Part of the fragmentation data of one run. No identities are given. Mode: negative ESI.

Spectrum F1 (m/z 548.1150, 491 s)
504.1125 50%
470.1250 100%
438.1526 50%
403.0014 50%
395.0972 50%
363.1243 50%
351.1119 25%
344.0858 50%
323.0195 25%
312.1175 25%
308.0694 25%
306.0725 50%
304.0625 25%
276.0990 25%
272.0816 25%
262.0905 25%
254.0749 25%
228.0997 50%
224.9760 25%
143.0391 25%
128.0358 50%
96.9717 50%

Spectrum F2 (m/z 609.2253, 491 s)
386.9948 50%
338.0396 50%
306.0750 75%
305.0434 50%
304.0699 75%
303.0343 50%
285.0426 25%
274.9632 25%
272.0978 100%
271.0465 25%
253.0524 50%
253.0389 75%
242.0695 25%
209.0504 25%
185.0413 25%
168.0472 50%
158.9266 25%
143.0391 25%
111.0163 25%
96.9689 25%
78.9577 50%
67.0288 25%

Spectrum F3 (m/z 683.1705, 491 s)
683.1680 100%
633.1212 16%
554.1360 10%
554.1063 16%
499.9347 10%
435.1225 10%
433.1024 16%
410.0614 16%
402.0147 16%
378.1015 49%
376.0742 48%
360.0196 10%
344.1119 16%
338.0525 10%
328.0519 10%
326.0394 10%
306.0824 31%
272.0885 10%
269.0791 10%
261.1359 16%
225.0898 5%
176.9267 5%

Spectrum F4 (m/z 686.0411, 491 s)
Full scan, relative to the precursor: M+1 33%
686.0320 100%
683.1386 4%
482.9586 33%
402.9929 81%
384.9795 7%
362.0033 22%

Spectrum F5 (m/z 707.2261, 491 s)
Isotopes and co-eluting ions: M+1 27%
707.2264 100%
686.0615 5%
686.0468 5%
686.0320 21%
683.1790 5%
668.0260 5%
545.1854 10%
545.1559 5%
524.0683 5%
482.9586 16%
482.9463 10%
426.0170 10%
425.0634 5%
403.1283 10%
402.9929 50%
384.9740 5%
361.9979 10%
341.0067 5%
306.0725 5%
78.9590 5%

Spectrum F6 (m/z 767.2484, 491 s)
767.2506 9%
750.2786 9%
749.2397 32%
708.2283 9%
707.2190 100%
665.2288 22%
545.1789 13%
485.1474 9%
402.9901 9%
402.0091 4%
399.9860 4%
341.1079 9%
324.1039 4%
323.0978 42%
305.0876 9%
263.0764 9%
221.0625 9%
216.9246 9%
179.0562 18%
161.0398 9%
113.0255 4%
89.0168 4%

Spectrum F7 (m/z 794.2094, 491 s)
707.2377 4%
707.2078 4%
612.1410 7%
611.1401 100%
482.0883 7%
306.0750 11%
272.0885 4%

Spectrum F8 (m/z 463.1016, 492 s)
280.0378 11%
96.9703 100%
78.9615 17%

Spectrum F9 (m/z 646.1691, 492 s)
612.1306 5%
611.1436 36%
338.0422 9%
306.0725 100%
304.0674 16%
288.0586 6%
280.0331 10%
272.0931 27%
96.9717 12%

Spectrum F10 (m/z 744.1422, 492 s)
646.1561 6%
622.0330 9%
621.0347 6%
611.1506 33%
378.0086 12%
338.0551 6%
306.0873 20%
306.0725 22%
280.0354 46%
272.0839 9%
194.9414 100%
176.9528 6%
176.9379 33%
96.9689 18%

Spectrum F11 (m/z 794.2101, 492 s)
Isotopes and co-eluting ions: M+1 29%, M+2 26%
612.1445 8%
611.1401 100%
306.0725 8%
280.0331 5%
194.9434 6%

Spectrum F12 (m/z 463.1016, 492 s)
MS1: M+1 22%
280.0308 5%
96.9703 100%
78.9577 13%

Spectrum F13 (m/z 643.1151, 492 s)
629.0619 26%
370.0168 26%
338.0500 100%
328.0291 13%
323.0297 26%
306.0750 26%
305.0042 26%
304.0699 39%
290.9635 13%
276.8912 13%
272.9561 13%
272.0932 97%
272.0654 13%
254.0660 13%
210.9972 13%
194.9493 39%
176.9398 39%
158.9355 13%
134.0448 13%
111.0178 13%
96.9745 39%
78.9603 39%

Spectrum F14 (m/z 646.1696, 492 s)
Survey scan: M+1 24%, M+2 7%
628.2551 6%
338.0526 9%
280.0355 99%
96.9675 100%
78.9577 12%

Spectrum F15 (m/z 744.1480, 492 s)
646.1455 4%
463.0956 4%
378.0087 11%
360.0037 4%
280.0379 29%
194.9454 100%
176.9379 17%
96.9689 16%
78.9590 4%

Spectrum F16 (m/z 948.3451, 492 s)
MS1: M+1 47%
930.3017 33%
826.2746 67%
766.1808 33%
766.1108 67%
763.6859 33%
748.1403 67%
748.0788 33%
583.0627 67%
565.0418 67%
378.0196 67%
280.0308 100%
280.0120 33%
194.9454 100%
179.0544 33%
176.9361 33%

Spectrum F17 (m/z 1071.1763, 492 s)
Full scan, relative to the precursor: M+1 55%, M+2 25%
1071.1808 100%
1067.7758 5%
1053.1470 2%
980.6677 2%
980.1002 2%
949.3369 2%
948.3890 7%
948.3328 7%
948.2679 5%
942.1551 5%
942.1249 5%
942.1077 5%
942.0688 2%
888.1092 2%
888.0841 2%
790.1175 2%
280.0331 5%
194.9375 2%

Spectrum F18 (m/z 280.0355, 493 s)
96.9689 100%
78.9590 56%

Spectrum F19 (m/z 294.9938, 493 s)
199.0078 8%
111.0104 100%
96.9675 76%
78.9577 41%
42.9991 5%

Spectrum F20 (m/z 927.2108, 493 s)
927.1971 22%
829.2298 60%
767.2508 15%
745.1417 15%
744.1409 67%
726.1437 15%
726.1134 37%
726.0907 15%
647.1710 15%
646.2098 15%
646.1562 55%
628.1530 15%
561.0708 29%
543.0649 22%
533.1561 22%
463.1016 15%
378.0114 29%
360.0064 22%
280.0261 37%
194.9473 100%
176.9361 22%
96.9717 15%

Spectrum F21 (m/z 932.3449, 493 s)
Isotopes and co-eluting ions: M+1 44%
932.3428 100%
929.4190 4%
927.5565 1%
914.3674 2%
914.3292 4%
829.2540 1%
829.2015 1%
827.2523 1%
826.2584 3%
750.1287 1%
749.1130 1%
748.1019 1%
744.1218 1%
726.1210 1%
646.1705 1%
628.2305 1%
615.1311 1%
378.0087 2%
280.0355 3%
267.1144 1%
194.9434 4%
176.9342 1%

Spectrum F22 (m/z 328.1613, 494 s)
167.0326 6%
152.0155 6%
145.0969 100%
123.9934 9%
96.9663 12%
95.9630 21%
78.9591 36%

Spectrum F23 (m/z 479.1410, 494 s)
479.1378 48%
461.1387 32%
443.1232 32%
350.0968 64%
332.0909 32%
263.0676 64%
245.0588 32%
227.0486 16%
221.0608 48%
215.0725 48%
179.0414 16%
171.0866 16%
171.0774 64%
158.9215 32%
145.1054 64%
145.0918 32%
134.0482 16%
134.0206 16%
128.0376 100%
120.0048 16%
111.0046 16%
96.9663 16%

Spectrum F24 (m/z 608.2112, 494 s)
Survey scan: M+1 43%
425.0755 6%
386.9926 6%
304.0531 6%
242.0764 84%
168.0456 100%
59.0138 12%

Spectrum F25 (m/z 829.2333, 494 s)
646.1641 48%
628.1537 13%
628.1220 5%
608.0811 5%
463.0900 10%
280.0335 100%
242.0808 10%
168.0438 22%
96.9718 24%
78.9591 7%

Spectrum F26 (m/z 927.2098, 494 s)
927.2195 19%
829.2145 77%
745.1617 9%
745.1157 9%
744.1418 88%
726.1332 14%
647.1646 9%
646.1677 68%
628.1396 9%
561.0847 33%
543.0656 14%
463.0719 5%
445.0717 9%
378.0119 27%
360.0148 9%
281.0361 5%
280.0358 68%
194.9456 100%
176.9362 9%
168.0438 5%
96.9690 19%
78.9591 9%

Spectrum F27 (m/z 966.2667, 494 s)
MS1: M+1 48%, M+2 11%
966.2715 100%
948.2689 4%
927.2067 4%
868.0330 4%
829.2307 4%
829.2024 4%
767.2400 4%
744.1226 8%
646.1677 12%
605.1740 8%
561.0947 4%
561.0615 4%
378.0064 4%
359.9881 4%
280.0358 12%
194.9436 12%

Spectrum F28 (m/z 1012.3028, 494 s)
1012.2936 93%
994.3216 4%
967.2677 4%
966.2759 4%
966.2454 8%
952.2713 4%
920.8766 4%
920.6335 4%
830.2305 12%
830.0887 4%
829.2388 100%
829.0729 4%
811.2065 20%
646.1713 40%
633.0831 4%
628.1537 8%
628.1290 8%
463.0900 8%
280.0382 35%
96.9704 8%

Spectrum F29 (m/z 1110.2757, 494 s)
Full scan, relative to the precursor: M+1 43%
1110.2729 100%
1092.2368 11%
1013.3177 11%
1012.3026 78%
927.2410 38%
927.2067 86%
927.1169 6%
909.2642 6%
909.2091 23%
909.1667 17%
829.2347 34%
811.2305 11%
811.2065 6%
744.1533 76%
726.1218 11%
646.1855 6%
646.1605 11%
646.1177 6%
628.1678 11%
280.0311 17%
194.9436 11%
176.9381 11%

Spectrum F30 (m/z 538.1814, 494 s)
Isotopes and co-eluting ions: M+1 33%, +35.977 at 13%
538.1747 100%
477.1438 25%
451.1306 25%
357.1040 25%
313.1141 50%
281.0808 25%
158.9286 50%
134.0287 25%
128.0344 25%

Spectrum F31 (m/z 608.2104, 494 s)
426.0060 5%
425.0784 24%
424.9886 5%
386.9898 9%
364.0251 5%
323.0200 5%
306.0779 5%
306.0484 7%
304.0605 9%
284.0380 5%
282.0334 5%
280.0382 5%
262.0249 5%
242.0786 51%
168.0438 100%
122.9831 7%
96.9760 5%
78.9566 12%
59.0127 29%

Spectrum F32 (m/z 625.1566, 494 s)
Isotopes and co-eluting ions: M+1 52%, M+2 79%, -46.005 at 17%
608.0845 11%
443.0286 21%
442.0325 11%
442.0177 21%
426.0176 11%
425.0755 21%
320.0971 21%
306.0754 42%
304.0605 21%
288.0590 11%
280.0382 11%
272.0889 21%
254.0775 11%
242.0808 65%
242.0589 11%
168.0420 100%
146.0446 11%
122.9785 11%
78.9553 11%

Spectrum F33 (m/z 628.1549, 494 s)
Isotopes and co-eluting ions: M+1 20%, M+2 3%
628.1572 13%
525.0441 4%
445.0954 55%
386.0312 4%
386.0091 9%
341.9939 4%
306.0631 4%
263.0198 4%
262.0294 38%
248.0019 9%
202.9542 100%
190.9483 4%
168.0547 13%
168.0311 4%
158.9233 9%
122.9831 4%
96.9690 4%
78.9591 31%

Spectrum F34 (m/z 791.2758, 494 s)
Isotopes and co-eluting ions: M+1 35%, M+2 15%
646.1819 11%
646.1605 11%
628.1678 85%
534.1760 6%
445.0835 77%
426.0698 6%
425.9944 6%
425.1393 6%
425.0900 11%
425.0726 11%
386.0036 6%
365.1116 6%
351.1124 6%
306.0459 28%
280.0288 6%
262.0340 17%
248.0086 6%
242.0808 100%
202.9462 11%
168.0475 34%
78.9578 6%
59.0138 6%

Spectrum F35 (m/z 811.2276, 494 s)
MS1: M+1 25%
811.2265 22%
629.1613 6%
628.1537 100%
628.1115 11%
445.0894 28%
445.0687 17%
386.0146 6%
351.1071 6%
248.0064 11%
242.0852 17%
242.0633 6%
202.9462 11%
168.0383 6%
122.9831 6%

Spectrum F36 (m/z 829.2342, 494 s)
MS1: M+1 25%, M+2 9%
646.1641 18%
628.1608 13%
463.0961 12%
445.0835 5%
280.0358 100%
96.9746 12%

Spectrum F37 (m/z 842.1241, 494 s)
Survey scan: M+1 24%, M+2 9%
745.1502 17%
744.1647 50%
659.0253 6%
646.1855 11%
646.1713 30%
628.1326 6%
599.0333 6%
561.1047 17%
561.0781 30%
543.0491 6%
475.9781 6%
463.0840 6%
457.9879 6%
445.0746 6%
378.0146 43%
292.9230 6%
280.0358 90%
194.9515 100%
176.9475 6%
176.9362 17%
96.9677 17%
78.9578 6%

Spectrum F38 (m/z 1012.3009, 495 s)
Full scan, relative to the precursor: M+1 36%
1012.2981 99%
952.3146 8%
830.2588 12%
829.2914 8%
829.2347 100%
811.2585 15%
811.2225 53%
744.1379 8%
647.1646 8%
646.1713 46%
628.1819 8%
628.1572 26%
561.0981 8%
463.1082 8%
378.0173 12%
280.0405 24%
194.9436 12%

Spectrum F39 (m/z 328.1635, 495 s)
145.0968 100%
111.0119 7%
96.9717 7%
96.9662 7%
78.9615 7%
78.9553 14%
74.0219 7%

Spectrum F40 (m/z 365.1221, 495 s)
182.0356 20%
168.0363 20%
145.0984 100%
140.0153 20%
111.0045 20%
96.9689 40%
78.9615 80%

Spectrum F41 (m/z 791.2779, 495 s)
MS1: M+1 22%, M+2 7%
646.1526 5%
628.1459 89%
628.1037 5%
608.2120 11%
608.0422 11%
549.1758 5%
548.1884 11%
489.1141 5%
445.0771 22%
426.0142 11%
425.0721 16%
365.1112 5%
351.1093 11%
306.0456 27%
304.0577 5%
280.0331 5%
272.0978 5%
242.0740 100%
202.9440 5%
168.0418 38%
122.9845 16%
96.9662 5%

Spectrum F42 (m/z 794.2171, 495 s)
628.1882 12%
628.1600 36%
628.1354 24%
612.1516 24%
611.1507 100%
611.1021 24%
611.0430 12%
609.2139 12%
548.1950 24%
482.0915 12%
445.0830 12%
426.0026 12%
306.0701 12%
306.0529 24%
306.0382 12%
242.0762 60%
168.0418 24%

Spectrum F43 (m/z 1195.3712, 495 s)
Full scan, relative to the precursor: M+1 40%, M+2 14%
1195.3551 100%
1177.3417 2%
1016.8532 2%
1013.3255 2%
1013.2897 4%
1012.2925 44%
994.2895 11%
829.2298 9%
811.2296 4%
811.1776 2%
646.1312 2%
628.1565 4%
611.1368 7%
194.9356 2%

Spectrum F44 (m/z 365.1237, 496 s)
182.0640 40%
168.0473 20%
96.9731 20%
96.9662 20%
78.9590 100%

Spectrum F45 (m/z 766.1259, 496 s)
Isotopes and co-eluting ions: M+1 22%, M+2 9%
766.1342 18%
583.0696 36%
583.0424 54%
565.0753 18%
565.0418 36%
399.9945 72%
399.9720 36%
381.9804 36%
280.0284 18%
216.9267 100%
202.9500 18%
198.9127 36%
96.9717 36%

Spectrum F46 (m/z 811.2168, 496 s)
811.2095 18%
766.2703 6%
752.1427 6%
629.1395 6%
628.1565 100%
628.1002 6%
628.0367 6%
569.0906 12%
538.1154 6%
445.0830 37%
399.9889 6%
386.0170 6%
262.0200 6%
202.9500 51%

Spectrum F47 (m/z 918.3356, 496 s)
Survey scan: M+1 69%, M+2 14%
918.3275 100%
901.2980 2%
900.3281 2%
900.3028 4%
858.2771 2%
826.6058 4%
826.2827 2%
826.2584 6%
744.1294 2%
736.2009 2%
646.1491 2%
628.1812 4%
628.1600 4%
561.0841 2%
280.0426 2%
271.1021 2%
194.9454 2%

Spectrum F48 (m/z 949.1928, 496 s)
919.3284 16%
918.3359 25%
918.3104 47%
918.2721 8%
857.8038 8%
767.1185 16%
766.1030 100%
748.1365 16%
748.0942 33%
584.0607 8%
583.0560 33%
565.0519 33%
399.9832 8%
381.9612 8%
280.0379 33%
216.9247 8%
96.9648 8%

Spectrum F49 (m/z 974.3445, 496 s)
918.3572 16%
914.3419 25%
914.2952 41%
914.2739 16%
855.2377 16%
811.2216 100%
791.2831 8%
791.0934 8%
752.1466 8%
731.2720 8%
731.2378 25%
672.1837 25%
646.1598 8%
642.1691 16%
628.1565 41%
608.2086 8%
426.0200 8%
425.1011 8%
425.0808 16%
425.0634 16%
351.1014 8%
306.0480 25%

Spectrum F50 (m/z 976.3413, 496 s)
916.3655 50%
916.3017 50%
914.2697 50%
885.3602 100%
813.2319 100%
811.2576 50%
811.2216 100%
794.2543 50%
794.2028 50%
791.2633 50%
731.2339 50%
629.1606 50%
628.1284 50%
611.1542 50%
611.0952 50%
425.0750 50%
306.0677 50%
306.0529 50%
194.9415 100%
78.9640 50%

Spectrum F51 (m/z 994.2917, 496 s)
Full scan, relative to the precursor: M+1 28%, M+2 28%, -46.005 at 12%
992.6818 12%
990.6685 12%
976.3338 23%
812.2384 23%
812.1783 12%
811.2216 100%
811.1615 23%
811.1255 12%
811.0615 12%
766.1186 12%
752.1736 12%
628.1812 23%
628.1424 46%
525.0629 12%
445.0889 12%
248.0105 12%
194.9454 12%

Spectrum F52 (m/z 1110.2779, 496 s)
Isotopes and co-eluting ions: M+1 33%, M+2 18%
1110.2717 97%
1092.2542 9%
1013.3076 9%
1012.3282 89%
1012.2925 77%
1009.1208 9%
927.2142 100%
909.2377 9%
909.1953 18%
829.2379 26%
811.2216 9%
744.1639 18%
726.1399 22%
726.0831 9%
646.1598 9%
628.1424 9%
378.0087 4%
280.0284 9%
194.9454 18%
176.9360 9%
96.9717 4%
79.0514 4%

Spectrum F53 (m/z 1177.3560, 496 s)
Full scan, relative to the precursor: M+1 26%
1177.3464 100%
1110.2858 31%
1079.3870 16%
1079.3177 16%
1012.3015 31%
994.3293 31%
994.2850 77%
994.2142 31%
927.1971 31%
829.2419 16%
811.2496 16%
811.2095 16%
744.1371 16%

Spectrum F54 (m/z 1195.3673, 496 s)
1195.3600 100%
1177.3754 4%
1177.3368 2%
1110.2670 2%
1013.2897 4%
1012.3148 30%
1012.2299 8%
994.2806 13%
994.2363 4%
829.2864 2%
829.2338 8%
829.2015 4%
811.2375 2%
811.2136 6%
628.1671 2%
280.0355 4%

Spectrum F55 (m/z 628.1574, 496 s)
445.0834 22%
386.0118 6%
262.0316 14%
248.0063 6%
202.9521 100%
168.0419 10%
78.9566 8%

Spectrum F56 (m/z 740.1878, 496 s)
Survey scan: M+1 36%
740.1873 100%
722.1627 5%
722.1438 2%
648.8026 2%
612.1520 2%
611.1304 7%
593.1325 2%
467.0838 5%
445.0834 2%
435.1171 7%
433.1146 5%
417.1058 3%
401.1310 7%
386.0090 2%
383.1267 2%
338.0451 3%
306.0753 4%
304.0653 2%
262.0225 3%
202.9501 3%
197.0544 1%
128.0264 1%

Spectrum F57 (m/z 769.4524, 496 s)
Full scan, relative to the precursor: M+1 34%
741.2007 19%
741.1739 12%
740.1834 100%
740.1414 6%
740.1108 6%
726.4548 6%
726.4283 12%
725.4137 63%
722.1967 12%
612.1382 6%
611.1269 12%
498.2935 6%
445.0923 6%
435.1347 6%
433.1117 19%
433.0825 6%
403.0046 19%
402.9877 12%
401.1197 12%
383.1102 6%
262.0293 6%

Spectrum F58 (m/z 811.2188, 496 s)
811.2302 21%
769.4598 12%
740.2026 8%
740.1720 8%
725.4440 8%
725.4175 8%
725.3834 4%
629.1576 4%
628.1676 100%
628.0479 8%
587.0159 4%
569.0709 8%
525.0665 12%
445.0982 35%
386.0228 4%
386.0035 4%
262.0339 8%
248.0063 4%
202.9521 4%
78.9603 8%

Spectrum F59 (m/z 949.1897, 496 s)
811.2383 20%
767.1385 20%
766.1115 100%
764.9451 20%
748.1102 40%
748.0718 20%
740.1987 40%
628.1535 40%
584.0510 20%
583.0463 60%
565.0457 60%
565.0156 40%
399.9752 20%
381.9752 20%
381.9615 20%
216.9290 40%
96.9732 20%

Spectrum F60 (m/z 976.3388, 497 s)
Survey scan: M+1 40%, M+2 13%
976.3391 100%
959.3302 1%
958.3425 3%
958.3164 6%
916.3365 1%
861.2897 3%
813.2526 1%
793.0318 1%
766.0803 1%
630.1307 1%
629.1435 1%
611.1408 1%
611.1234 3%
583.0599 1%
534.3641 1%
96.9676 1%

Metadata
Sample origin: Homo sapiens
Mass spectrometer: ABI Sciex 6600 TripleTOF
Study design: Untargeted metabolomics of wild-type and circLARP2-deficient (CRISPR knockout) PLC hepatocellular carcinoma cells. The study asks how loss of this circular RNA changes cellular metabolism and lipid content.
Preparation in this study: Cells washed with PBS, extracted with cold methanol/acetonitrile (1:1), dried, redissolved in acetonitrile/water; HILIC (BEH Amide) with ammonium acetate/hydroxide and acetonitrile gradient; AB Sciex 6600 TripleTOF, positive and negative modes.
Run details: strain: PLC/PRF/5 (PLC) hepatocellular carcinoma cell line; material: Cultured cells; genotype: circLARP2 knockout; chromatography: HILIC; ACQUITY UPLC BEH Amide (100 x 2.1mm,1.7um)
Data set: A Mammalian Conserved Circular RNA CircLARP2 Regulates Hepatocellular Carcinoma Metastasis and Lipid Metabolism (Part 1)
